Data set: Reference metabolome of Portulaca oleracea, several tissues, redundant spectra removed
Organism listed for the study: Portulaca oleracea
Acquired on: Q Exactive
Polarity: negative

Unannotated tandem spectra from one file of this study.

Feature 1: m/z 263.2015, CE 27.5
* 59.012=3
* 71.012=1
* 245.191=1
* 261.187=1
* 263.201=100

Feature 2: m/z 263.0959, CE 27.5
* 58.995=4
* 59.013=6
* 79.956=1
* 87.007=4
* 87.026=3
* 95.951=33
* 96.959=16
* 131.052=2
* 133.068=100
* 134.072=3
* 135.044=1
* 161.024=2
* 164.014=3
* 179.034=1
* 183.102=4
* 203.074=5
* 219.070=1
* 221.085=16
* 263.094=2

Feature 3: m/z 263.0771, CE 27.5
* 56.931=1
* 59.013=100
* 65.886=1
* 71.013=2
* 72.073=1
* 73.028=2
* 80.894=1
* 85.028=3
* 101.023=2
* 113.024=3
* 121.879=1
* 147.080=1
* 149.024=1
* 180.138=1
* 181.122=2
* 191.173=1
* 207.915=1
* 219.138=1

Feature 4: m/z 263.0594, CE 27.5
* 59.013=2
* 79.956=3
* 95.951=100
* 96.959=54
* 121.028=1
* 164.014=8
* 167.057=1
* 183.102=5
* 196.004=2
* 219.069=6
* 245.049=1
* 263.059=97

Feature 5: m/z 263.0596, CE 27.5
* 59.012=3
* 69.033=3
* 71.013=1
* 79.956=4
* 85.028=1
* 95.951=100
* 96.959=44
* 133.028=3
* 133.068=15
* 135.044=7
* 161.024=6
* 164.014=9
* 179.034=4
* 183.102=11
* 196.003=2
* 203.019=2
* 219.069=4
* 221.084=1
* 245.048=1
* 263.059=87

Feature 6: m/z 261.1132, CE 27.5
* 59.012=2
* 61.987=3
* 115.920=2
* 116.928=3
* 121.028=8
* 125.096=5
* 133.029=22
* 134.036=49
* 135.044=10
* 137.023=48
* 139.039=14
* 150.031=5
* 161.024=4
* 174.068=2
* 174.933=2
* 178.026=21
* 179.034=18
* 187.097=3
* 197.902=7
* 214.928=4
* 235.170=9
* 261.113=100

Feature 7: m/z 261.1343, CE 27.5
* 55.018=7
* 57.033=8
* 59.013=60
* 71.013=100
* 72.992=10
* 73.028=33
* 83.013=20
* 85.028=50
* 89.023=15
* 95.013=7
* 99.008=13
* 99.080=5
* 101.023=78
* 113.023=35
* 119.034=7
* 159.029=6
* 161.045=14
* 171.102=26
* 181.123=7
* 197.117=11
* 243.124=19
* 261.134=46

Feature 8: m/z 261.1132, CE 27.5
* 71.013=1
* 107.049=2
* 115.920=1
* 125.096=3
* 133.029=17
* 134.037=7
* 135.044=97
* 136.048=4
* 137.023=4
* 139.039=1
* 148.051=1
* 150.055=1
* 161.024=28
* 162.027=2
* 179.034=49
* 180.038=3
* 187.097=2
* 197.902=3
* 261.113=100

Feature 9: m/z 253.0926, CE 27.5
* 59.013=100
* 71.013=10
* 89.023=6
* 101.023=10
* 133.013=5
* 161.044=10
* 193.071=21
* 211.753=4
* 253.093=7

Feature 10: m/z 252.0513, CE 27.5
* 59.013=12
* 71.013=9
* 88.039=3
* 91.018=2
* 93.033=17
* 101.023=2
* 115.003=13
* 118.029=16
* 121.029=1
* 132.029=4
* 136.039=100
* 137.024=7
* 137.043=5
* 146.060=2
* 147.080=1
* 164.071=7
* 191.107=2
* 193.070=2
* 208.061=7
* 209.118=2
* 234.041=2
* 252.051=28

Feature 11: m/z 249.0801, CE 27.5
* 59.012=4
* 71.012=2
* 75.007=3
* 79.956=4
* 85.028=2
* 95.951=100
* 96.959=17
* 99.008=2
* 113.023=2
* 119.049=1
* 125.106=1
* 164.014=11
* 166.075=1
* 181.233=1
* 194.867=1
* 196.003=2
* 219.070=3
* 249.080=75

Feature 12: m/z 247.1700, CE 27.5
* 71.013=1
* 247.170=100

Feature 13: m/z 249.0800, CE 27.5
* 59.012=2
* 71.013=2
* 73.028=1
* 79.956=2
* 85.028=1
* 95.951=100
* 96.959=13
* 101.023=2
* 164.014=9
* 196.004=2
* 249.080=73

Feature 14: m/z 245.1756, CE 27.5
* 59.013=100
* 60.016=1
* 79.956=3
* 96.959=9
* 159.975=2
* 185.154=2
* 225.043=2
* 245.176=51

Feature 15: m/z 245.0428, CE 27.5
* 78.958=100
* 96.968=7
* 150.979=1
* 152.995=74
* 153.998=2
* 171.006=30
* 245.043=76

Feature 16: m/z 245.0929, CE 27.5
* 58.028=23
* 59.012=2
* 70.029=17
* 72.008=5
* 72.044=6
* 74.023=100
* 79.956=10
* 80.964=2
* 96.959=20
* 98.024=24
* 116.034=33
* 116.049=38
* 121.029=3
* 130.065=5
* 142.065=10
* 159.092=6
* 159.976=6
* 167.973=5
* 201.103=7
* 203.082=90
* 204.085=5
* 245.093=82

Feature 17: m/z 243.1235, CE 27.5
* 71.049=3
* 96.959=2
* 97.028=7
* 97.064=2
* 98.955=2
* 99.008=27
* 109.065=2
* 110.036=2
* 125.096=7
* 142.026=2
* 148.052=2
* 155.143=3
* 163.112=10
* 181.123=26
* 182.126=2
* 197.118=2
* 199.133=22
* 207.102=47
* 208.105=4
* 225.113=98
* 226.116=8
* 243.123=100

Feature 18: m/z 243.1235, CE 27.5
* 59.012=1
* 71.049=3
* 83.049=1
* 96.959=1
* 97.028=4
* 97.064=1
* 99.008=17
* 109.064=1
* 110.036=1
* 125.096=5
* 142.026=2
* 148.052=2
* 149.055=1
* 155.143=1
* 163.112=5
* 181.123=16
* 199.133=11
* 207.102=33
* 208.105=3
* 225.113=69
* 226.116=6
* 243.123=100

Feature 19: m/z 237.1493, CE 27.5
* 59.013=90
* 61.987=29
* 69.033=21
* 71.013=22
* 73.028=10
* 78.958=9
* 79.956=11
* 85.028=14
* 89.023=7
* 96.959=26
* 97.065=43
* 101.023=20
* 113.023=11
* 118.029=7
* 123.080=48
* 139.075=12
* 147.116=9
* 167.070=7
* 175.148=12
* 179.107=21
* 193.159=7
* 237.149=100

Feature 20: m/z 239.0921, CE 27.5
* 57.033=3
* 59.013=100
* 60.016=2
* 81.033=3
* 83.049=1
* 85.028=2
* 87.008=2
* 95.049=3
* 97.065=2
* 109.065=3
* 123.081=1
* 135.080=2
* 141.055=7
* 151.112=3
* 161.045=2
* 177.091=4
* 179.055=7
* 179.071=2
* 195.102=26
* 195.139=4
* 196.106=3
* 239.092=17

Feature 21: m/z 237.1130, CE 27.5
* 83.049=1
* 96.959=2
* 107.086=1
* 123.081=3
* 131.085=1
* 133.065=5
* 149.096=100
* 150.100=8
* 193.086=1
* 237.113=5

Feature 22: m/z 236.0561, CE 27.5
* 71.012=16
* 115.003=26
* 120.044=100
* 121.028=23
* 121.047=4
* 148.076=9
* 149.079=1
* 174.055=15
* 192.066=34
* 193.070=3
* 218.045=4
* 236.056=46

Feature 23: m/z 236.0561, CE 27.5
* 71.013=14
* 115.003=25
* 120.044=100
* 121.028=19
* 121.048=4
* 146.060=1
* 148.076=11
* 174.055=12
* 192.066=30
* 193.069=1
* 218.045=4
* 236.056=32

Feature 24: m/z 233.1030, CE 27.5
* 59.012=9
* 74.989=6
* 91.021=1
* 93.000=4
* 93.033=2
* 134.993=8
* 136.972=2
* 149.009=71
* 150.008=4
* 159.083=2
* 161.063=4
* 173.045=2
* 217.072=95
* 218.073=11
* 233.103=100

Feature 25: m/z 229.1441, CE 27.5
* 57.033=1
* 59.012=2
* 61.987=1
* 87.008=1
* 94.028=1
* 99.924=1
* 116.927=1
* 122.006=1
* 127.112=1
* 144.044=1
* 165.127=1
* 167.143=29
* 168.147=3
* 185.060=1
* 211.133=26
* 212.136=2
* 229.144=100

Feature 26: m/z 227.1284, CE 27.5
* 165.128=19
* 166.131=2
* 183.138=100
* 184.142=8
* 209.117=2
* 227.128=15

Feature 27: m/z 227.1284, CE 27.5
* 165.128=19
* 166.131=1
* 183.138=100
* 184.142=9
* 209.118=3
* 227.128=19

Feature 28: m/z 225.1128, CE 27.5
* 59.012=100
* 60.016=2
* 95.049=1
* 97.065=4
* 135.081=2
* 147.080=3
* 165.091=2
* 181.123=1
* 225.113=30

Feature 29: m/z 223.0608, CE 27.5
* 65.002=1
* 93.033=15
* 121.028=26
* 122.032=2
* 135.044=10
* 137.023=3
* 149.024=60
* 150.027=4
* 151.039=2
* 152.011=19
* 163.039=17
* 164.047=31
* 165.018=15
* 165.050=2
* 167.034=3
* 169.050=10
* 179.071=14
* 193.014=68
* 194.017=4
* 208.037=100
* 209.041=8
* 223.061=50

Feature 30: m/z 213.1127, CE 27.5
* 59.013=1
* 97.065=1
* 151.112=12
* 169.123=100
* 170.126=7
* 183.138=2
* 187.062=1
* 195.102=1
* 195.139=2
* 213.113=16

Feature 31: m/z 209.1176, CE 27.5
* 57.033=3
* 59.012=100
* 60.016=1
* 81.034=1
* 96.959=1
* 97.065=4
* 109.065=4
* 121.028=9
* 124.040=1
* 165.128=4
* 209.118=14

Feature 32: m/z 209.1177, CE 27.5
* 59.013=1
* 61.987=5
* 69.033=1
* 83.049=1
* 91.018=1
* 93.034=1
* 94.029=1
* 121.028=29
* 122.031=2
* 124.039=3
* 135.045=1
* 136.015=1
* 137.060=1
* 161.023=1
* 164.982=1
* 165.055=1
* 165.128=1
* 179.034=1
* 181.050=1
* 194.021=1
* 194.057=1
* 209.118=100

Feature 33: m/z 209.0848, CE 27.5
* 79.956=1
* 96.959=100
* 121.028=9
* 124.040=1
* 209.085=41

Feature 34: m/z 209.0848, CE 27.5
* 79.956=1
* 96.959=100
* 121.028=5
* 209.085=42

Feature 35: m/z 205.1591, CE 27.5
* 189.128=2
* 205.159=100

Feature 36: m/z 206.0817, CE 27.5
* 58.028=42
* 70.029=13
* 72.008=7
* 91.054=15
* 135.044=2
* 147.044=39
* 148.047=3
* 162.091=1
* 164.071=100
* 165.074=7
* 206.082=33

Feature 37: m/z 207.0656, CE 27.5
* 59.013=2
* 105.033=4
* 123.043=1
* 133.029=33
* 134.032=2
* 149.024=3
* 164.047=2
* 177.019=19
* 178.022=1
* 192.042=100
* 193.045=8
* 207.066=19

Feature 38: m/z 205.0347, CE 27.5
* 57.033=3
* 58.028=2
* 59.012=3
* 67.018=6
* 71.013=3
* 72.992=3
* 73.028=6
* 75.007=1
* 83.013=1
* 85.028=1
* 87.008=46
* 88.011=2
* 99.007=1
* 99.044=3
* 111.008=100
* 112.011=3
* 115.003=3
* 133.065=1
* 143.034=8
* 161.060=1
* 164.071=1
* 177.019=1

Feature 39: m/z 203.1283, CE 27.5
* 59.012=2
* 65.013=1
* 65.997=1
* 69.033=1
* 71.013=1
* 71.065=1
* 97.028=2
* 125.096=1
* 127.112=13
* 128.115=1
* 132.044=23
* 134.024=3
* 134.035=1
* 148.051=1
* 155.107=8
* 157.122=51
* 158.126=3
* 175.039=1
* 176.034=1
* 176.046=1
* 201.112=1
* 203.128=100

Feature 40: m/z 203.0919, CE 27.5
* 57.033=1
* 59.012=22
* 69.033=2
* 71.013=2
* 83.049=10
* 97.028=2
* 99.080=4
* 125.060=9
* 141.019=1
* 141.091=13
* 143.070=100
* 144.073=4
* 160.040=1
* 185.081=1
* 189.019=2
* 203.092=22

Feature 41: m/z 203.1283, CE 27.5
* 99.080=1
* 125.096=1
* 127.112=15
* 128.115=1
* 137.096=1
* 139.112=1
* 155.107=9
* 156.110=1
* 157.123=52
* 158.126=4
* 185.118=1
* 201.113=1
* 203.128=100

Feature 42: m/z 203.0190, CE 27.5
* 59.012=4
* 60.992=2
* 69.033=33
* 71.013=14
* 72.992=4
* 77.063=2
* 79.018=2
* 85.028=5
* 87.007=7
* 95.013=3
* 97.028=54
* 101.024=2
* 105.018=2
* 115.002=6
* 123.008=2
* 129.018=3
* 141.018=18
* 203.019=100

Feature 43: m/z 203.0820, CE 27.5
* 59.012=1
* 72.008=26
* 74.023=33
* 116.049=100
* 117.053=5
* 130.066=3
* 142.065=25
* 143.069=2
* 159.092=18
* 160.095=1
* 161.047=2
* 186.055=4
* 203.082=58

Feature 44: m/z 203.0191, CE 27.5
* 57.033=3
* 59.013=4
* 67.018=3
* 69.033=80
* 71.013=54
* 72.992=8
* 75.007=5
* 79.018=6
* 79.956=4
* 85.028=10
* 87.007=15
* 95.013=12
* 96.959=9
* 97.028=100
* 98.032=4
* 111.008=5
* 113.023=3
* 115.003=9
* 123.008=5
* 129.018=5
* 141.018=26
* 203.019=98

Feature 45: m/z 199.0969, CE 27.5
* 137.096=7
* 155.107=100
* 156.110=8
* 181.086=1
* 199.097=11

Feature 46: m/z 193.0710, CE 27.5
* 55.018=8
* 57.033=9
* 59.012=29
* 69.033=19
* 71.012=54
* 73.028=59
* 83.013=20
* 85.028=61
* 86.000=9
* 87.008=54
* 95.013=14
* 97.028=27
* 99.008=47
* 101.023=74
* 111.008=11
* 113.023=15
* 125.023=20
* 141.018=22
* 155.034=14
* 161.045=100
* 175.060=8
* 193.071=71

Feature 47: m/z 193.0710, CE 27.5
* 55.018=10
* 57.033=13
* 59.012=46
* 69.033=25
* 71.013=70
* 72.992=12
* 73.028=67
* 83.012=28
* 85.028=80
* 86.000=11
* 87.007=66
* 95.013=18
* 97.028=32
* 99.008=59
* 101.023=89
* 111.007=21
* 113.023=18
* 125.023=23
* 141.018=29
* 155.034=14
* 161.045=100
* 193.071=77

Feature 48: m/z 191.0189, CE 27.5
* 57.033=7
* 67.018=3
* 85.028=26
* 87.007=44
* 111.008=100
* 112.011=4
* 129.018=6
* 173.008=3
* 191.019=13

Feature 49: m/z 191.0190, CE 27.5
* 57.033=3
* 85.028=20
* 87.007=30
* 111.008=100
* 112.011=4
* 129.018=8
* 130.997=1
* 173.008=3
* 191.019=18

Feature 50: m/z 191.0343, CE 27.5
* 85.028=8
* 87.007=6
* 93.033=1
* 111.008=10
* 119.049=1
* 121.028=100
* 122.032=5
* 147.044=6
* 176.010=1
* 191.035=7

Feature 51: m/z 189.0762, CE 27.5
* 59.013=3
* 65.013=1
* 65.997=2
* 71.049=4
* 83.049=1
* 99.080=34
* 100.084=1
* 106.040=1
* 117.033=4
* 119.024=2
* 120.044=2
* 121.040=1
* 127.075=35
* 128.079=2
* 129.055=100
* 130.058=4
* 145.028=2
* 145.087=5
* 161.024=20
* 162.029=3
* 171.065=5
* 189.076=37

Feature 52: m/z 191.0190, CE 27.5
* 57.033=7
* 59.013=3
* 67.018=3
* 71.012=1
* 85.028=36
* 86.032=1
* 87.007=47
* 88.011=1
* 93.033=3
* 101.023=1
* 109.028=1
* 111.008=100
* 111.044=1
* 112.011=4
* 127.039=2
* 129.018=6
* 147.044=1
* 173.008=2
* 176.011=3
* 191.019=12

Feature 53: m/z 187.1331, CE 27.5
* 57.033=1
* 59.012=3
* 61.987=3
* 71.013=2
* 90.970=3
* 97.065=5
* 118.029=2
* 123.080=3
* 125.060=2
* 125.096=40
* 126.100=3
* 132.981=2
* 139.112=4
* 141.128=100
* 141.867=3
* 142.131=6
* 144.045=2
* 159.044=2
* 159.878=2
* 169.086=2
* 169.123=2
* 187.133=79

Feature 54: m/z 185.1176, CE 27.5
* 57.033=1
* 59.013=1
* 65.013=2
* 69.033=2
* 78.958=1
* 83.049=2
* 85.064=1
* 87.007=10
* 97.065=1
* 116.024=1
* 121.052=2
* 123.081=1
* 139.112=44
* 140.115=2
* 141.055=2
* 141.091=5
* 141.128=1
* 158.035=2
* 167.106=1
* 185.118=100

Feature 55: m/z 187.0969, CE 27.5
* 57.033=4
* 97.065=12
* 123.080=7
* 125.096=100
* 126.099=6
* 143.107=2
* 160.051=2
* 169.086=2
* 187.097=40

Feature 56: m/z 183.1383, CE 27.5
* 59.013=1
* 83.049=1
* 97.028=1
* 111.044=1
* 112.039=1
* 124.015=1
* 124.039=1
* 139.075=1
* 156.056=1
* 157.051=1
* 168.006=2
* 181.040=1
* 183.138=100

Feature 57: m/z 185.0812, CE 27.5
* 59.013=3
* 71.012=7
* 87.007=100
* 88.011=2
* 97.065=4
* 141.055=15
* 141.091=11
* 185.081=8

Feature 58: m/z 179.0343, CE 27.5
* 59.012=4
* 69.033=2
* 71.013=6
* 73.028=2
* 83.013=1
* 85.028=5
* 87.007=23
* 89.023=1
* 97.028=2
* 99.008=5
* 101.023=2
* 107.049=2
* 113.023=1
* 117.018=5
* 125.023=3
* 134.036=5
* 135.044=100
* 136.047=6
* 141.018=2
* 159.029=1
* 161.045=14
* 179.034=13

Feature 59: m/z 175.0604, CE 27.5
* 57.033=2
* 59.012=7
* 71.013=1
* 71.049=1
* 85.065=49
* 86.068=2
* 87.044=3
* 113.060=40
* 114.063=2
* 115.039=100
* 116.042=4
* 129.055=3
* 131.070=8
* 133.016=1
* 157.050=8
* 175.060=49

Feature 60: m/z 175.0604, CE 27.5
* 57.033=1
* 59.013=4
* 85.065=45
* 86.068=2
* 87.044=2
* 113.060=41
* 114.063=1
* 115.039=100
* 116.042=4
* 129.055=2
* 131.070=8
* 157.050=9
* 175.060=52

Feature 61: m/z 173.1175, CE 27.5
* 67.018=6
* 69.033=2
* 71.013=3
* 73.028=7
* 81.033=1
* 83.049=4
* 85.028=2
* 93.033=38
* 94.037=2
* 99.008=2
* 99.044=2
* 111.007=2
* 111.044=7
* 111.080=1
* 119.024=1
* 127.112=12
* 137.023=4
* 145.029=3
* 146.035=2
* 155.034=2
* 155.107=2
* 173.117=100

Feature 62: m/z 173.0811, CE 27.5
* 59.012=34
* 67.018=19
* 69.033=5
* 71.013=8
* 73.028=20
* 81.033=3
* 83.049=10
* 85.028=5
* 85.065=7
* 93.033=100
* 94.037=5
* 99.008=6
* 99.044=6
* 111.008=5
* 111.044=18
* 111.080=6
* 113.060=5
* 131.070=35
* 137.023=9
* 145.029=7
* 146.035=4
* 155.034=4

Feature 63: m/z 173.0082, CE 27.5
* 57.033=6
* 67.018=8
* 71.013=2
* 73.028=1
* 85.028=15
* 93.033=4
* 99.007=1
* 111.008=100
* 111.044=1
* 112.011=5
* 129.018=3
* 142.998=1
